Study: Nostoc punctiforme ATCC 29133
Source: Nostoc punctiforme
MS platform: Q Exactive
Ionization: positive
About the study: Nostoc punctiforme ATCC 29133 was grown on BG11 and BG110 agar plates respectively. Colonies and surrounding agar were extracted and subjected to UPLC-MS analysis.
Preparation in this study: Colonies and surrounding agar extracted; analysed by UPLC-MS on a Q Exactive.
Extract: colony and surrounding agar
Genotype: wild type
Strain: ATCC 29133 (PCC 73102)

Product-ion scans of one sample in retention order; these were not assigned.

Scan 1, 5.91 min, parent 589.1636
314.0635/100% 315.0674/10% 162.0398/8% 517.1365/7% 350.0768/7% 332.0648/6% 206.0660/4%

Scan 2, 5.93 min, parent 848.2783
298.0898/100% 573.1783/42% 574.1814/16% 299.0937/9%

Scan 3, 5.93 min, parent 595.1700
276.1080/100% 320.0718/46% 229.0933/39% 186.0764/31% 168.0658/14% 138.0552/10% 321.0746/5% 113.0462/4% 230.0971/3%

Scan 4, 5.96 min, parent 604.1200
238.0937/100% 347.0302/20% 498.0935/17% 220.0829/17% 348.0364/14% 282.0060/13% 241.0036/12% 312.0158/12% 303.0401/11% 375.0238/11% 239.0976/10% 467.0753/10% 410.0779/9% 428.0886/9% 330.0257/8% 256.9987/8% 244.9980/8% 259.0137/7% 497.0833/7% 123.0683/7% 420.0581/7% 516.1042/7%

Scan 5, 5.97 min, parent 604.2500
238.0935/100% 347.0304/31% 498.0923/27% 303.0399/20% 375.0254/19% 348.0375/18% 282.0059/18% 312.0166/17% 241.0034/17% 410.0765/16% 467.0753/16% 256.9985/15% 244.9982/13% 259.0145/13% 220.0834/12% 533.1089/11% 420.0591/11% 428.0863/11% 330.0271/10% 365.0428/10% 239.0980/10% 123.0687/10%

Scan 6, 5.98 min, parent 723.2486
589.1556/100% 590.1580/29% 448.1497/28% 449.1535/12% 332.0634/3%

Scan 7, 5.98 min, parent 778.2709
320.0715/100% 481.1897/22% 92.0412/10% 321.0746/10% 463.1790/9%

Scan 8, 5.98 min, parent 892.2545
320.0719/100% 617.1531/34% 618.1552/10% 321.0741/10%

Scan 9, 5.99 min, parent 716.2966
186.0764/100% 138.0552/96% 276.1080/94% 168.0658/76% 144.0658/19% 126.0553/15% 277.1113/11% 187.0799/8% 169.0694/7% 139.0589/6% 101.0604/4% 173.0818/3% 98.0606/3% 166.0866/3%

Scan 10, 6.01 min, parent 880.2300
605.1281/100% 606.1285/29% 498.0929/22% 604.1252/18% 312.0168/14% 497.0857/14% 238.0931/13% 516.1044/13% 347.0311/10% 499.0962/8% 420.0601/8% 467.0755/7% 282.0083/7% 330.0279/7% 375.0249/6% 348.0364/6% 365.0409/6% 410.0763/6% 303.0393/5% 533.1063/5% 428.0851/5% 455.0752/5%

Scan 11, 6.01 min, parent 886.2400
611.1373/100% 612.1416/21% 336.0452/21% 249.0069/8% 92.0484/3%

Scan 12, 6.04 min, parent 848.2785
298.0899/100% 573.1785/41% 574.1810/15% 299.0930/11%

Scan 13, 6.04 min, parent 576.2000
298.0900/100% 300.0949/96% 299.0933/74% 336.0873/47% 318.0769/18% 301.0981/12% 337.0906/8% 390.0964/7% 360.0877/5% 226.0692/5% 302.1956/4% 319.0798/4% 92.0411/3% 228.0737/3%

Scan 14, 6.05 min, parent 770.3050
495.2051/100% 463.1789/24% 496.2083/20% 464.1819/4% 421.0808/3%

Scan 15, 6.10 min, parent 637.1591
194.0676/100% 177.0330/52% 421.0843/46% 637.1581/30% 231.0437/23% 243.0434/18% 358.0524/16% 332.0916/15% 195.0713/13% 346.0543/7% 211.0704/7% 562.1252/6% 235.0213/6% 245.0579/6% 422.0860/5% 271.0218/5% 223.0707/5% 442.3869/4% 334.8539/4% 130.0505/4% 211.0233/4% 69.0109/3%

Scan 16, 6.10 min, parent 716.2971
186.0763/100% 138.0551/96% 276.1079/82% 168.0657/74% 144.0659/17% 126.0549/13% 277.1115/12% 169.0690/6% 187.0799/5% 139.0587/5%

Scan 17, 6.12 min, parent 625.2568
227.0777/100% 113.0463/24% 259.1040/16% 147.0767/8% 128.0457/8% 228.0810/8% 209.0670/8% 389.1303/6% 131.0569/3% 298.0915/3%

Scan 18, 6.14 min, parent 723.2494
589.1535/100% 448.1487/36% 590.1592/28% 92.0482/13% 449.1538/9% 194.0673/9% 651.0616/7% 526.2399/7% 73.9987/6% 499.4755/6% 375.7570/5% 65.9740/5% 63.0411/4%

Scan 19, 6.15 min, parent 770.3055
495.2047/100% 463.1787/24% 496.2081/19% 464.1821/4%

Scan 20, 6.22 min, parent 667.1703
194.0675/100% 463.1764/27% 92.0480/17% 175.0716/14% 495.2062/8% 328.0600/7% 253.0820/7% 74.0608/7% 195.0700/7% 112.0512/6% 431.0702/5% 298.0901/5% 226.0596/5% 241.0802/5% 332.0902/4% 221.8821/4% 555.3293/4% 211.9239/4% 75.0683/3% 111.0240/3%

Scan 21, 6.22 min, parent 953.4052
495.2044/100% 481.1904/45% 463.1775/31% 496.2095/18% 482.1925/4% 464.1863/3%

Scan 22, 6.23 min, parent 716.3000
138.0552/100% 186.0765/97% 276.1078/77% 168.0657/69% 144.0657/14% 126.0555/14% 169.0691/6% 187.0799/6% 277.1109/6% 495.2057/5% 441.3284/4% 101.0603/4% 184.9290/4% 441.9737/3% 606.6260/3% 463.1834/3% 372.2605/3%

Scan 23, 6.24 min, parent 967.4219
495.2049/100% 463.1787/28% 496.2079/16% 464.1821/4%

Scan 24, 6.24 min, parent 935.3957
495.2050/100% 463.1793/48% 496.2087/17% 464.1827/8%

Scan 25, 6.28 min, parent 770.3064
495.2047/100% 463.1786/24% 496.2079/19% 464.1816/4%

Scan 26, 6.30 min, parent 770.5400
495.2049/100% 496.2083/23% 463.1788/22% 464.1818/4%

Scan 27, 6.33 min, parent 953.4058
495.2048/100% 481.1888/45% 463.1786/31% 496.2068/20% 482.1902/6% 92.0408/4% 481.2517/4% 244.1610/3%

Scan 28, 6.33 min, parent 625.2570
227.0777/100% 389.1297/42% 209.0671/37% 113.0461/18% 287.0990/15% 390.1329/6% 92.0412/6% 228.0810/5% 371.1201/5% 102.0556/5% 479.1418/5% 259.1049/5% 141.0547/4% 101.0603/4% 403.7902/4% 155.0698/4% 498.7940/4% 256.3058/3%

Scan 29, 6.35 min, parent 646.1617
517.1196/100% 325.0997/54% 339.0764/48% 463.1789/42% 341.0925/40% 571.1291/27% 518.1241/21% 231.0435/18% 92.0481/15% 173.1284/12% 379.1096/10% 102.0916/9% 414.0946/8% 254.0639/8% 523.1996/7% 264.0623/7% 454.1416/6% 627.3886/6% 469.1576/5% 117.8748/5%

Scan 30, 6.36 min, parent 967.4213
495.2053/100% 463.1779/29% 92.0407/14% 496.2093/11% 284.9672/5% 652.1235/5% 175.9101/5% 158.1042/5%

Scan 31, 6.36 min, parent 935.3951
495.2055/100% 463.1793/34% 496.2126/19% 772.3555/4% 281.8725/3% 458.1382/3% 737.2309/3%

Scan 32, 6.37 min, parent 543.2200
526.3616/100% 543.2168/60% 102.0919/60% 375.7673/23% 334.7271/8%

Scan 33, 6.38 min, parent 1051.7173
1051.7183/100% 102.0920/47% 385.2693/27% 467.3490/19% 750.5245/18% 668.4476/18% 868.5539/11% 669.4624/5% 872.2070/4% 751.5277/4% 901.2145/4% 539.8152/4% 228.0722/4% 370.9951/3% 90.1241/3%

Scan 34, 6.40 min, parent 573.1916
136.0620/100% 298.0932/94% 299.0956/12% 163.0423/5% 137.0655/3%

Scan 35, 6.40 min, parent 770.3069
136.0620/100% 495.2045/71% 298.0966/47% 92.0480/15% 496.2104/13% 463.1782/12% 184.1151/7% 197.2451/7% 86.0099/6% 72.0369/5% 53.9008/5%

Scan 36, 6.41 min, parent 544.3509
526.3618/100% 526.8633/57% 102.0920/37% 527.3648/22% 375.7668/13%

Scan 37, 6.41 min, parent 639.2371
287.0995/100% 269.0881/38% 211.0460/36% 243.0729/33% 161.9951/8% 421.9354/8% 288.1020/7% 251.0771/7% 166.1453/6% 101.0596/6% 126.0678/6% 155.0856/6%

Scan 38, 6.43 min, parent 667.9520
667.9506/100% 102.0919/86% 517.3564/18% 476.3207/17% 463.1783/13% 184.1696/9% 476.8215/8% 375.7650/8% 517.8585/5% 464.1793/5% 385.2715/4% 376.2701/4% 467.3518/4% 284.1878/4% 302.1963/3% 123.1166/3% 477.3183/3% 103.0952/3% 518.3545/3%

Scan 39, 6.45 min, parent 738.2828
463.1787/100% 136.0620/23% 464.1826/22% 298.0959/4% 463.2411/4%

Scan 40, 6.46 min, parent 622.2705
463.1790/100% 585.3754/54% 464.1810/22% 586.3787/18% 102.0919/9% 284.1838/4%

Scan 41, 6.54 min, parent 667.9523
667.9532/100% 102.0919/86% 517.3568/14% 316.2126/8% 129.1026/7% 583.2626/7% 518.3504/7% 370.7461/7% 576.3762/7% 421.7646/6% 140.9295/6%

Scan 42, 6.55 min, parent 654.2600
287.0987/100% 269.0885/44% 243.0727/40% 211.0464/24% 288.1012/20% 101.0604/13% 197.0311/10% 185.0667/9% 270.0912/8% 173.0810/8% 141.0547/8% 237.0618/7% 155.0695/4% 92.0412/4% 244.0759/3%

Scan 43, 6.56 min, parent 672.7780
136.0620/100% 348.0704/40% 456.7230/25% 457.2264/22% 349.0756/5% 377.2062/3% 499.5086/3% 128.1378/3% 362.4438/3% 166.0214/3%

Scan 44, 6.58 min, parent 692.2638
264.0723/100% 246.0624/81% 308.0991/25% 272.0773/21% 92.0477/12% 290.0882/9% 488.1707/8% 101.0606/7% 237.8071/6% 163.0351/6% 297.1896/6% 254.2489/5% 109.9512/5% 166.8323/5%

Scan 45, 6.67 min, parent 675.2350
309.0806/100% 675.2330/74% 643.2068/61% 471.1333/30% 265.0542/23% 439.1075/17% 644.2115/15% 389.1426/12% 291.0703/10% 277.0549/9% 626.1821/9% 310.0858/8% 101.0602/8% 233.0275/7% 658.2021/7% 201.0020/5% 472.1350/4% 141.0548/4% 513.1772/4%

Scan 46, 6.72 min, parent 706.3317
258.1451/100% 169.0974/56% 244.0927/38% 470.2254/23% 240.1344/23% 446.1713/22% 369.1763/19% 315.1300/12% 141.1023/11% 375.1326/11% 259.1482/10% 270.1083/10% 355.1613/8% 320.1870/7% 173.0551/7% 452.2139/7% 186.1240/6% 534.2658/6% 226.9021/6% 541.2560/5% 327.7681/5% 341.1845/5%

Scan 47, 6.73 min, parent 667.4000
316.2120/100% 102.0919/21% 317.2151/14% 92.0415/3%

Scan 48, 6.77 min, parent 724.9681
724.9673/100% 216.1222/78% 102.0918/77% 618.4078/18% 574.3740/16% 499.3014/15% 517.3538/14% 298.2010/13% 448.9952/11% 304.2527/9% 617.9006/9% 476.3163/9% 589.4545/9% 493.1850/9% 101.0538/9% 238.8204/8% 251.8403/8%

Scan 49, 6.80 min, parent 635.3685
599.3903/100% 600.3934/37% 102.0918/24% 216.1231/14% 298.2015/9% 385.2706/9% 302.1967/5% 184.1700/4%

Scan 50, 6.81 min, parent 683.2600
285.0829/100% 171.0511/41% 189.0622/17% 241.0569/15% 253.0577/15% 286.0863/7% 186.0512/6% 667.0817/4% 141.0555/4% 193.8832/4% 579.8483/4% 184.8782/4% 234.2025/3% 183.0511/3% 421.0318/3% 282.0926/3% 86.0970/3% 261.2450/3%

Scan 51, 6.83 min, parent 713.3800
599.3902/100% 600.3923/35% 102.0920/29% 216.1231/17% 302.1967/7% 92.0477/5%

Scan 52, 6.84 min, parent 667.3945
316.2119/100% 102.0919/19% 317.2152/16%

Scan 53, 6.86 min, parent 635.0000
599.3903/100% 102.0919/20% 216.1231/13% 600.3931/13% 298.2017/6% 385.2700/6% 302.1967/3%

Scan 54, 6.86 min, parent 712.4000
599.3904/100% 102.0920/19% 216.1233/18% 302.1968/5%

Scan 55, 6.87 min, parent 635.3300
599.3906/100% 600.3936/37% 102.0919/23% 216.1233/14% 298.2014/9% 385.2697/6% 416.2284/3%

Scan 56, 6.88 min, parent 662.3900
599.3909/100% 600.3935/42% 102.0920/21% 298.2011/13% 216.1233/11% 385.2702/11%

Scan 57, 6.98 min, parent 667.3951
316.2120/100% 102.0920/20% 317.2153/17%

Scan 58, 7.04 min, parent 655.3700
215.1391/100% 361.0758/39% 227.1019/28% 441.2348/18% 70.0659/12% 216.1430/7% 92.0488/7% 362.0779/5% 317.1106/4% 199.1084/4% 72.0817/4% 100.9841/4% 109.9404/3% 87.9592/3%

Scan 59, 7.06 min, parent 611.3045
317.1108/100% 188.0684/43% 348.2030/17% 318.1137/16% 152.0319/16% 485.2513/10% 359.1450/4% 593.2921/4% 86.0971/4% 355.0728/4% 336.2024/4% 311.1241/3% 295.1292/3% 166.0879/3% 239.0936/3%

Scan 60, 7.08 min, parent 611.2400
317.1113/100% 188.0678/33% 355.0700/16% 318.1145/15% 485.2477/15% 152.0317/14% 299.1000/7% 348.2032/6% 593.2852/6% 336.2019/6% 86.0974/5% 239.0956/5% 501.1346/4% 594.3135/4% 72.0816/4% 70.0658/4% 327.3432/4% 215.0847/3% 77.9094/3%

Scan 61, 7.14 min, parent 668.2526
302.0985/100% 284.0880/45% 258.0721/28% 226.0464/16% 303.1015/11% 252.0620/7% 302.1335/4% 212.0299/4% 101.0604/3%

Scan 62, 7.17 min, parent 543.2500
453.2204/100% 454.2224/24% 269.1360/17% 215.1254/12% 86.0970/8% 413.2282/4% 543.2487/4% 435.2096/3% 396.0838/3%

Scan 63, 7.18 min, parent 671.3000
336.1547/100% 171.0768/37% 337.1568/19% 232.0972/7%
